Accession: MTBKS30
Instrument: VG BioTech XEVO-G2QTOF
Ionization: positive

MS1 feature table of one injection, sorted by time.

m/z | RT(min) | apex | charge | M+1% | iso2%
516.116 | 2.92 | 4.7e2 | - | - | -
130.050 | 2.92 | 3.3e2 | - | - | -
465.090 | 2.92 | 5.9e2 | - | - | -
708.196 | 2.92 | 5.4e2 | - | - | -
711.193 | 2.93 | 3.3e2 | - | - | -
466.112 | 2.93 | 5.3e2 | - | - | -
447.105 | 2.93 | 3.2e2 | - | - | -
774.199 | 2.93 | 4.9e2 | - | - | -
466.095 | 2.93 | 4.5e2 | - | - | -
487.124 | 2.93 | 4.4e2 | - | - | -
111.021 | 2.93 | 3.3e2 | - | - | -
447.123 | 2.93 | 4.6e2 | - | - | -
773.238 | 2.94 | 5.0e2 | - | - | -
110.020 | 2.94 | 4.5e2 | - | - | -
467.116 | 2.94 | 3.1e2 | - | - | -
305.064 | 2.94 | 4.0e2 | - | - | -
707.181 | 2.95 | 8.2e2 | - | - | -
692.183 | 2.95 | 4.4e2 | - | - | -
303.050 | 2.95 | 3.3e2 | - | - | -
353.086 | 2.95 | 7.1e2 | - | - | -
517.132 | 2.95 | 6.2e2 | - | - | -
466.097 | 2.95 | 5.2e2 | - | - | -
705.165 | 2.96 | 4.3e2 | - | - | -
242.134 | 2.96 | 4.8e2 | - | - | -
692.174 | 2.96 | 3.6e2 | - | - | -
135.045 | 2.96 | 3.5e2 | - | - | -
370.092 | 2.96 | 3.3e2 | - | - | -
135.042 | 2.96 | 4.2e2 | - | - | -
157.048 | 2.96 | 3.5e2 | - | - | -
327.105 | 2.97 | 4.2e2 | - | - | -
692.187 | 2.97 | 4.2e2 | 1 | 70 | -
388.159 | 2.97 | 3.9e2 | - | - | -
319.081 | 2.97 | 3.6e2 | - | - | -
309.097 | 2.97 | 3.1e2 | - | - | -
337.092 | 2.97 | 7.0e2 | 1 | 25 | -
179.035 | 2.97 | 4.4e2 | - | - | -
130.007 | 2.97 | 3.2e2 | - | - | -
181.050 | 2.97 | 7.9e2 | 1 | 12 | -
179.031 | 2.97 | 4.5e2 | - | - | -
393.059 | 2.97 | 4.1e2 | - | - | -
205.122 | 2.97 | 3.4e2 | - | - | -
295.059 | 2.98 | 3.4e2 | - | - | -
111.021 | 2.98 | 3.5e2 | - | - | -
165.089 | 2.98 | 3.4e2 | - | - | -
396.124 | 2.98 | 3.0e2 | - | - | -
209.044 | 2.98 | 4.0e2 | - | - | -
613.185 | 2.98 | 3.9e2 | - | - | -
595.167 | 2.99 | 4.4e2 | - | - | -
265.157 | 2.99 | 3.9e2 | - | - | -
354.095 | 2.99 | 3.5e2 | - | - | -
127.071 | 2.99 | 3.1e2 | - | - | -
130.010 | 2.99 | 3.1e2 | - | - | -
594.248 | 2.99 | 3.1e2 | - | - | -
708.177 | 2.99 | 3.2e2 | - | - | -
128.950 | 2.99 | 4.3e2 | - | - | -
692.192 | 2.99 | 3.6e2 | - | - | -
594.253 | 3.00 | 4.0e2 | - | - | -
179.035 | 3.00 | 3.6e2 | - | - | -
353.093 | 3.00 | 4.6e2 | - | - | -
517.125 | 3.00 | 3.7e2 | - | - | -
130.966 | 3.00 | 6.0e2 | - | - | -
169.978 | 3.00 | 3.2e2 | - | - | -
710.186 | 3.01 | 5.5e2 | - | - | -
595.173 | 3.01 | 5.0e2 | - | - | -
705.178 | 3.01 | 3.2e2 | - | - | -
158.000 | 3.01 | 4.9e2 | - | - | -
130.007 | 3.01 | 3.9e2 | - | - | -
707.174 | 3.01 | 5.0e2 | - | - | -
387.152 | 3.01 | 4.0e2 | - | - | -
353.085 | 3.02 | 4.2e2 | - | - | -
365.134 | 3.02 | 3.0e2 | - | - | -
710.199 | 3.02 | 7.8e2 | - | - | -
691.190 | 3.02 | 6.8e2 | - | - | -
691.181 | 3.02 | 5.9e2 | - | - | -
613.175 | 3.02 | 3.3e2 | - | - | -
158.003 | 3.02 | 6.5e2 | - | - | -
515.128 | 3.03 | 3.3e2 | - | - | -
517.138 | 3.03 | 5.4e2 | - | - | -
365.140 | 3.03 | 4.2e2 | - | - | -
149.076 | 3.03 | 7.6e2 | - | - | -
347.128 | 3.03 | 3.9e2 | 1 | 31 | -
261.126 | 3.04 | 5.6e2 | - | - | -
447.115 | 3.04 | 3.8e2 | - | - | -
130.158 | 3.04 | 3.7e2 | - | - | -
710.220 | 3.05 | 3.1e2 | - | - | -
145.067 | 3.05 | 3.2e2 | - | - | -
1116.193 | 3.05 | 5.1e2 | - | - | -
318.156 | 3.05 | 3.1e2 | - | - | -
1117.240 | 3.06 | 3.1e2 | - | - | -
270.002 | 3.06 | 3.2e2 | - | - | -
401.175 | 3.06 | 3.8e2 | - | - | -
145.063 | 3.06 | 3.5e2 | - | - | -
551.618 | 3.06 | 3.1e2 | - | - | -
1118.228 | 3.07 | 3.4e2 | - | - | -
561.111 | 3.07 | 7.2e2 | 2 | 49 | -
358.109 | 3.07 | 3.2e2 | - | - | -
736.657 | 3.07 | 8.6e2 | 1 | 40 | -
395.058 | 3.07 | 8.0e2 | 1 | 18 | -
551.127 | 3.07 | 6.7e2 | - | - | -
377.084 | 3.07 | 3.7e2 | - | - | -
764.123 | 3.07 | 3.5e2 | 1 | 58 | -
737.672 | 3.07 | 3.2e2 | - | - | -
913.209 | 3.07 | 8.2e2 | - | - | -
401.164 | 3.07 | 6.7e2 | 1 | 26 | -
737.161 | 3.07 | 5.8e2 | - | - | -
191.140 | 3.08 | 3.5e2 | - | - | -
1087.270 | 3.08 | 3.1e2 | 1 | 85 | -
913.706 | 3.08 | 7.3e2 | 1 | 25 | -
377.089 | 3.08 | 3.8e2 | - | - | -
515.133 | 3.08 | 3.8e2 | 1 | 35 | -
135.047 | 3.08 | 3.7e2 | - | - | -
173.132 | 3.08 | 3.7e2 | - | - | -
710.205 | 3.08 | 3.2e2 | - | - | -
515.116 | 3.08 | 7.2e2 | - | - | -
558.611 | 3.08 | 7.2e2 | - | - | -
762.110 | 3.08 | 4.7e2 | - | - | -
708.183 | 3.08 | 4.5e2 | - | - | -
913.724 | 3.08 | 4.4e2 | - | - | -
1118.207 | 3.08 | 3.7e2 | 1 | 53 | -
270.008 | 3.09 | 3.6e2 | - | - | -
914.205 | 3.09 | 3.6e2 | - | - | -
191.143 | 3.09 | 3.5e2 | - | - | -
551.136 | 3.09 | 3.3e2 | - | - | -
1087.253 | 3.09 | 3.8e2 | - | - | -
1090.268 | 3.09 | 3.1e2 | - | - | -
387.206 | 3.09 | 4.0e2 | - | - | -
517.131 | 3.09 | 3.5e2 | - | - | -
561.115 | 3.09 | 6.6e2 | 1 | 23 | -
708.179 | 3.09 | 6.0e2 | - | - | -
728.173 | 3.10 | 5.7e2 | - | - | -
728.163 | 3.10 | 4.3e2 | 1 | 49 | -
731.183 | 3.10 | 3.4e2 | - | - | -
747.154 | 3.10 | 3.3e2 | - | - | -
515.135 | 3.10 | 3.0e2 | - | - | -
179.033 | 3.10 | 7.3e2 | - | - | -
561.109 | 3.10 | 6.5e2 | - | - | -
135.043 | 3.10 | 5.1e2 | - | - | -
913.193 | 3.10 | 4.8e2 | - | - | -
544.635 | 3.10 | 4.0e2 | - | - | -
1117.189 | 3.10 | 3.6e2 | - | - | -
551.624 | 3.10 | 3.2e2 | - | - | -
913.224 | 3.10 | 4.3e2 | 1 | 65 | -
737.174 | 3.10 | 3.1e2 | - | - | -
762.107 | 3.11 | 5.7e2 | - | - | -
1117.232 | 3.11 | 5.5e2 | - | - | -
561.118 | 3.11 | 6.2e2 | 1 | 19 | -
736.649 | 3.11 | 4.8e2 | - | - | -
454.020 | 3.11 | 3.7e2 | - | - | -
601.086 | 3.11 | 5.8e2 | - | - | -
913.705 | 3.11 | 4.6e2 | - | - | -
763.107 | 3.11 | 5.0e2 | - | - | -
343.084 | 3.11 | 3.3e2 | - | - | -
378.209 | 3.11 | 5.5e2 | - | - | -
558.109 | 3.11 | 5.0e2 | - | - | -
762.113 | 3.12 | 5.2e2 | - | - | -
394.056 | 3.12 | 4.7e2 | - | - | -
852.097 | 3.12 | 3.1e2 | - | - | -
179.036 | 3.12 | 6.1e2 | - | - | -
394.072 | 3.12 | 4.0e2 | - | - | -
219.147 | 3.12 | 4.1e2 | - | - | -
371.103 | 3.12 | 4.7e2 | - | - | -
395.060 | 3.12 | 4.2e2 | - | - | -
219.152 | 3.12 | 4.0e2 | - | - | -
601.076 | 3.12 | 3.6e2 | - | - | -
171.102 | 3.12 | 6.6e2 | - | - | -
601.096 | 3.12 | 5.4e2 | - | - | -
371.113 | 3.12 | 4.5e2 | - | - | -
709.193 | 3.15 | 8.0e2 | - | - | -
578.258 | 3.15 | 6.4e2 | - | - | -
597.192 | 3.15 | 3.0e2 | - | - | -
611.173 | 3.16 | 6.3e2 | - | - | -
710.218 | 3.16 | 3.6e2 | - | - | -
217.154 | 3.16 | 3.9e2 | - | - | -
611.153 | 3.16 | 8.0e2 | 1 | 40 | -
394.065 | 3.16 | 3.3e2 | - | - | -
611.162 | 3.17 | 7.6e2 | - | - | -
517.136 | 3.17 | 3.4e2 | - | - | -
110.019 | 3.17 | 4.5e2 | - | - | -
597.171 | 3.17 | 3.7e2 | - | - | -
130.965 | 3.17 | 3.6e2 | - | - | -
707.170 | 3.17 | 3.2e2 | - | - | -
325.073 | 3.18 | 4.1e2 | - | - | -
207.137 | 3.18 | 4.1e2 | - | - | -
535.147 | 3.18 | 3.8e2 | - | - | -
454.016 | 3.19 | 3.0e2 | - | - | -
158.004 | 3.20 | 6.8e2 | - | - | -
325.070 | 3.20 | 4.1e2 | - | - | -
709.218 | 3.20 | 4.6e2 | - | - | -
594.256 | 3.20 | 3.7e2 | - | - | -
353.094 | 3.21 | 3.3e2 | - | - | -
641.175 | 3.21 | 3.8e2 | - | - | -
353.086 | 3.22 | 4.1e2 | - | - | -
484.201 | 3.22 | 3.1e2 | - | - | -
393.067 | 3.23 | 3.7e2 | - | - | -
111.020 | 3.23 | 3.5e2 | - | - | -
356.114 | 3.23 | 3.5e2 | - | - | -
225.149 | 3.23 | 7.9e2 | - | - | -
484.216 | 3.23 | 4.3e2 | - | - | -
130.008 | 3.24 | 3.1e2 | - | - | -
130.967 | 3.24 | 4.9e2 | - | - | -
